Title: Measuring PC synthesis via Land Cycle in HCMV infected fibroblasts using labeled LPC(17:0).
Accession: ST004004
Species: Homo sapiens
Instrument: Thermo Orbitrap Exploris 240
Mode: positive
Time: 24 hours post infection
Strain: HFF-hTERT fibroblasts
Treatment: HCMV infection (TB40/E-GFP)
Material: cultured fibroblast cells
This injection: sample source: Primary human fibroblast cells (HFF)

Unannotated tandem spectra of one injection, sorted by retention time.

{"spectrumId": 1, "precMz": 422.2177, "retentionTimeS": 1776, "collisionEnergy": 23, "msms": {"54.9446": 81, "56.0637": 95, "114.8802": 100, "326.2511": 87}}

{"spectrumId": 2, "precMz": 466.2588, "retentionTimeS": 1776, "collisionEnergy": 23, "msms": {"105.1425": 69, "183.9722": 77, "228.9644": 100, "260.7211": 82, "351.8716": 83}}

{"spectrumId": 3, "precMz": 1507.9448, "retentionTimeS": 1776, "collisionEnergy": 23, "msms": {"163.5210": 65, "187.6782": 60, "202.0893": 100, "222.6505": 58, "423.5809": 67, "436.8044": 63, "566.0835": 60, "584.4838": 69, "659.1498": 61, "887.7488": 71, "1230.6396": 64, "1372.4153": 69}}

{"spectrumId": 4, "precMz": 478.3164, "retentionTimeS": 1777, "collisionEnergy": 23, "msms": {"55.0495": 91, "59.0015": 92, "60.0195": 97, "85.8906": 90, "133.9401": 100, "142.8546": 95}}

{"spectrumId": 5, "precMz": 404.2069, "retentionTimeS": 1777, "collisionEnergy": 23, "msms": {"63.0468": 49, "100.0810": 50, "113.1104": 52, "134.0656": 43, "228.9631": 100}}

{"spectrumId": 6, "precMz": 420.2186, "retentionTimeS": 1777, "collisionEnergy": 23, "msms": {"91.9202": 73, "202.0894": 100, "228.9646": 83, "302.7043": 68, "362.4406": 72}}

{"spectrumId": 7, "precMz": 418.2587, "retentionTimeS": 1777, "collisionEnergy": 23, "msms": {"58.0480": 17, "59.4582": 16, "61.2128": 16, "68.0259": 17, "69.4449": 20, "84.1419": 17, "202.0779": 100, "230.7254": 19, "284.6770": 17}}

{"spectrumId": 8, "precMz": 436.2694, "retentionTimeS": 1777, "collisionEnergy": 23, "msms": {"69.9337": 17, "88.9782": 17, "189.0817": 15, "202.0775": 100, "255.0534": 17}}

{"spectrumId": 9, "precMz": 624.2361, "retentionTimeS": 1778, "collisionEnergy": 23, "msms": {"156.8468": 16, "175.9876": 17, "176.9529": 16, "188.2366": 16, "202.0779": 100, "234.2457": 19, "267.7773": 19, "543.7601": 20}}

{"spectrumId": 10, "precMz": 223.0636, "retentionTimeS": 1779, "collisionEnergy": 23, "msms": {"54.8914": 15, "153.8828": 18, "176.0468": 15, "202.0779": 95, "223.0638": 100}}

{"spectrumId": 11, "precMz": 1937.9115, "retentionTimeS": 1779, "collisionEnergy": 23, "msms": {"202.0778": 100, "203.1913": 18, "234.9052": 18, "242.6814": 22, "397.5843": 20, "404.2451": 18, "429.8406": 20, "447.7288": 24, "854.0026": 20, "1010.8502": 22, "1028.0409": 23, "1930.8594": 26}}

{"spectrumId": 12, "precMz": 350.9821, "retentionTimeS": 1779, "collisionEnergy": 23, "msms": {"85.0114": 19, "85.9828": 18, "90.9769": 17, "150.9232": 17, "166.2034": 18, "167.0299": 18, "201.1126": 21, "202.0779": 100, "228.9676": 27, "259.0289": 21, "282.9064": 22}}

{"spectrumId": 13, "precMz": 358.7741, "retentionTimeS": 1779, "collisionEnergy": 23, "msms": {"60.9426": 16, "67.9253": 17, "91.9215": 17, "101.9029": 16, "106.0612": 16, "202.0774": 100}}

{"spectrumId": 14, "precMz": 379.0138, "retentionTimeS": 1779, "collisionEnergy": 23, "msms": {"66.0394": 19, "85.9266": 17, "136.8377": 17, "161.0746": 16, "195.9701": 15, "202.0777": 100, "203.0824": 26, "217.8385": 16, "267.8770": 15, "358.2962": 15}}

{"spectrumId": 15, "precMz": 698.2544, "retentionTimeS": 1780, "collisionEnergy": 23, "msms": {"109.9478": 81, "178.9350": 77, "182.2256": 73, "219.8897": 75, "221.0837": 100, "230.9954": 84, "239.0945": 93, "321.3644": 85, "411.2792": 75, "468.5280": 82}}

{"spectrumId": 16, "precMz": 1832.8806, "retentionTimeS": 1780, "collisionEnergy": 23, "msms": {"179.3688": 79, "182.7290": 91, "232.4321": 87, "449.3146": 91, "558.4307": 100, "563.8329": 88, "592.4124": 85, "705.5620": 92, "1540.3822": 84}}

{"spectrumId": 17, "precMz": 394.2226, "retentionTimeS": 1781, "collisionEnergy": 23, "msms": {"228.9593": 73, "228.9710": 100, "237.2656": 59, "318.3375": 77}}

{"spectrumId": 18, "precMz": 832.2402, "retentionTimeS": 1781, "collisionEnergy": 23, "msms": {"88.9783": 11, "95.1333": 8, "118.0237": 7, "149.0451": 11, "201.8104": 7, "221.0842": 19, "225.0422": 7, "228.9630": 13, "239.0956": 17, "281.0508": 16, "299.0625": 24, "304.2626": 7, "307.3350": 7, "355.0697": 100, "359.0301": 14, "398.1485": 8, "415.0363": 17, "429.0878": 10, "448.1977": 8, "496.6784": 7}}

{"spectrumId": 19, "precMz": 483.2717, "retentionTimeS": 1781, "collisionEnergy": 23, "msms": {"74.2279": 82, "100.4593": 100, "135.5568": 72, "141.0843": 72, "177.6474": 69, "350.9543": 77}}

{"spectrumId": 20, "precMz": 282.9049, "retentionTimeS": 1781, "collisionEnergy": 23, "msms": {"165.1521": 92, "167.8183": 100, "270.0673": 97}}

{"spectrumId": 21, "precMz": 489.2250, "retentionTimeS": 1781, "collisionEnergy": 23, "msms": {"69.0029": 4, "73.0036": 4, "112.0299": 4, "288.1866": 5, "312.0941": 5, "333.2869": 5, "407.8461": 5, "439.9454": 4, "486.7299": 4, "489.2252": 100}}

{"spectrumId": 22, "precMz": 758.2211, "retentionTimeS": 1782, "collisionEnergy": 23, "msms": {"114.8535": 4, "149.0450": 11, "167.0559": 12, "221.0850": 12, "225.0430": 10, "239.0952": 21, "281.0505": 33, "295.1034": 9, "299.0614": 100, "341.0184": 9, "355.0699": 37, "359.0284": 25, "369.1273": 5, "415.0364": 38, "429.0884": 47, "503.1066": 52, "505.4998": 4}}

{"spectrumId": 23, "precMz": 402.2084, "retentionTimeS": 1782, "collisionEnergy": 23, "msms": {"51.0985": 87, "75.9535": 99, "78.4532": 92, "82.0749": 77, "88.9784": 100, "231.3266": 83, "238.5347": 84}}

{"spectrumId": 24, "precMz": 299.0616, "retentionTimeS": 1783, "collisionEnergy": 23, "msms": {"110.1162": 60, "135.1429": 58, "228.9596": 100, "228.9722": 77}}

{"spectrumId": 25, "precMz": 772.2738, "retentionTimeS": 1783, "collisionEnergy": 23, "msms": {"195.0788": 84, "561.5197": 84, "627.8157": 100, "706.5281": 81}}

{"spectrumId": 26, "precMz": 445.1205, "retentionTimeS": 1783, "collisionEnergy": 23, "msms": {"54.9358": 72, "115.1179": 73, "125.9729": 65, "128.0331": 76, "140.9498": 74, "206.0598": 81, "303.3757": 83, "359.0298": 100, "416.1838": 82, "439.1586": 76}}

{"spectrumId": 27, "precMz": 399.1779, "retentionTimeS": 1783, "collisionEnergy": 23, "msms": {"112.5944": 2, "132.8271": 2, "192.4393": 2, "326.2599": 3, "399.1774": 100}}

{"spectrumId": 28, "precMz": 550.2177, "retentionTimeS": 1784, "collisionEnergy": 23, "msms": {"62.9700": 19, "131.0087": 23, "132.9037": 17, "211.9925": 21, "228.9663": 100, "418.4659": 22}}

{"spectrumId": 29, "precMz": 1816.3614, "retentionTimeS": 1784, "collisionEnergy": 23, "msms": {"401.5401": 81, "746.8715": 89, "1057.0974": 89, "1386.4637": 100, "1808.1119": 85}}

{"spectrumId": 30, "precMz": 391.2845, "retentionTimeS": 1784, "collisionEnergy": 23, "msms": {"53.9420": 100, "59.0006": 83, "82.0078": 93, "106.9029": 90, "182.7976": 88, "183.8687": 93, "214.1754": 83, "303.3222": 89, "316.1106": 95, "342.3204": 92}}

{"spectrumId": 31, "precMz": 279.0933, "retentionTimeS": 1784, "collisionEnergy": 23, "msms": {"58.9487": 8, "65.6097": 7, "67.7625": 6, "69.2849": 6, "148.3193": 6, "170.7342": 6, "205.3152": 7, "228.9691": 7, "230.3433": 6, "241.5716": 6, "279.0933": 100}}

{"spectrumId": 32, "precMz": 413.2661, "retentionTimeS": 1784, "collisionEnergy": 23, "msms": {"88.9783": 20, "94.9848": 15, "202.0894": 25, "231.7675": 15, "276.0522": 17, "367.4458": 14, "401.3432": 16, "413.2664": 100}}

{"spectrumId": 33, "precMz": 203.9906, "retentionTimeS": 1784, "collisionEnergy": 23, "msms": {"53.9526": 11, "84.9154": 10, "106.9375": 10, "108.0740": 12, "131.0004": 11, "202.0895": 20, "203.9905": 100}}

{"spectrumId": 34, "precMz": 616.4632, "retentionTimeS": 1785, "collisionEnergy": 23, "msms": {"99.8668": 68, "202.0895": 100, "334.2951": 59, "345.3975": 51, "506.5036": 54}}

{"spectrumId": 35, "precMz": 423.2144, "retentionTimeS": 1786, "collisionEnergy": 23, "msms": {"88.9783": 8, "96.0417": 5, "153.8722": 5, "158.0412": 5, "167.8152": 4, "225.8589": 5, "303.8999": 5, "318.0679": 6, "327.9692": 5, "333.2751": 5, "423.2142": 100}}

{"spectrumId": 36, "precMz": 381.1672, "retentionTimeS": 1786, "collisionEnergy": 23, "msms": {"77.9087": 6, "259.2573": 6, "292.3127": 7, "297.3070": 8, "316.3157": 5, "381.1673": 100}}

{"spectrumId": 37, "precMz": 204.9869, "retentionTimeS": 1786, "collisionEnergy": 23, "msms": {"85.0644": 13, "88.9782": 14, "90.9399": 11, "121.1165": 12, "202.0895": 24, "204.9871": 100}}

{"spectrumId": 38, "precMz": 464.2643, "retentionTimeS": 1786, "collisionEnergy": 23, "msms": {"90.6553": 92, "101.0098": 91, "141.4393": 100, "159.3855": 94, "171.2671": 96, "242.6138": 87, "343.6859": 94}}

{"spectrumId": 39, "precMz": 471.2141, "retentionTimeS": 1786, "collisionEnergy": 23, "msms": {"125.9594": 13, "261.7160": 13, "402.9859": 15, "459.2011": 13, "471.2140": 100}}

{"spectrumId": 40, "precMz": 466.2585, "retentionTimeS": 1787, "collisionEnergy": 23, "msms": {"53.9862": 88, "100.8594": 85, "116.9129": 86, "132.1145": 85, "152.0086": 95, "196.1462": 81, "200.1223": 86, "215.0952": 84, "229.1331": 100}}

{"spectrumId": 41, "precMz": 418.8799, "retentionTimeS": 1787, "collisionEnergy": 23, "msms": {"50.8970": 100, "54.7261": 96, "87.4793": 94, "94.2782": 99, "141.7264": 85, "191.7127": 87, "195.2739": 95}}

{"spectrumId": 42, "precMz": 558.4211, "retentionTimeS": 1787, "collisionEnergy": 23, "msms": {"199.8842": 54, "202.0895": 100, "205.9326": 57, "206.8661": 56, "270.3213": 56, "304.3497": 58, "467.6772": 53}}

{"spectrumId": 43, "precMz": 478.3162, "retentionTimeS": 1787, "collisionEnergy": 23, "msms": {"61.7843": 95, "66.6728": 80, "70.5193": 83, "88.9781": 90, "89.9527": 100, "114.1784": 91, "248.5318": 87}}

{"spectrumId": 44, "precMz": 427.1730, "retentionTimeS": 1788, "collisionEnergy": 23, "msms": {"55.8957": 22, "55.9951": 21, "65.9784": 21, "182.9926": 24, "202.0660": 48, "202.0895": 45, "203.7809": 24, "228.9652": 28, "262.9631": 21, "427.1731": 100}}

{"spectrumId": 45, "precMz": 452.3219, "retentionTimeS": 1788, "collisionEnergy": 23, "msms": {"53.9585": 50, "92.9001": 49, "202.0895": 100, "226.1517": 51, "328.6807": 55, "430.2244": 50}}

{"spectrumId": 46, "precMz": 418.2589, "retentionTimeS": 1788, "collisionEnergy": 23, "msms": {"88.9520": 83, "88.9557": 100, "162.9550": 91, "280.0961": 92}}

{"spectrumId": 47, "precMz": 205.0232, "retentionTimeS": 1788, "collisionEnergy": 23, "msms": {"61.0035": 8, "88.9783": 17, "124.8970": 10, "136.1348": 9, "137.8330": 9, "202.0894": 18, "205.0233": 100}}

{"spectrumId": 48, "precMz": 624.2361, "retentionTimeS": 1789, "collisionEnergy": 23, "msms": {"187.9271": 51, "202.0894": 100, "255.3082": 49, "280.0876": 50, "485.8512": 66}}

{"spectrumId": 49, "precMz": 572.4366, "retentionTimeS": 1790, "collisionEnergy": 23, "msms": {"137.0417": 61, "159.1249": 62, "195.9321": 61, "202.0892": 100}}

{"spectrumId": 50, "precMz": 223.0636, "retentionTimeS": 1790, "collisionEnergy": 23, "msms": {"107.0583": 18, "121.0305": 20, "146.1092": 16, "174.8881": 19, "202.0895": 36, "223.0633": 100}}

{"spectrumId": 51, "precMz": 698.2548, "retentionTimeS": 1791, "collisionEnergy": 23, "msms": {"87.8662": 80, "102.0235": 94, "106.1012": 73, "221.0856": 83, "228.9626": 100, "240.9347": 93, "560.3060": 94}}
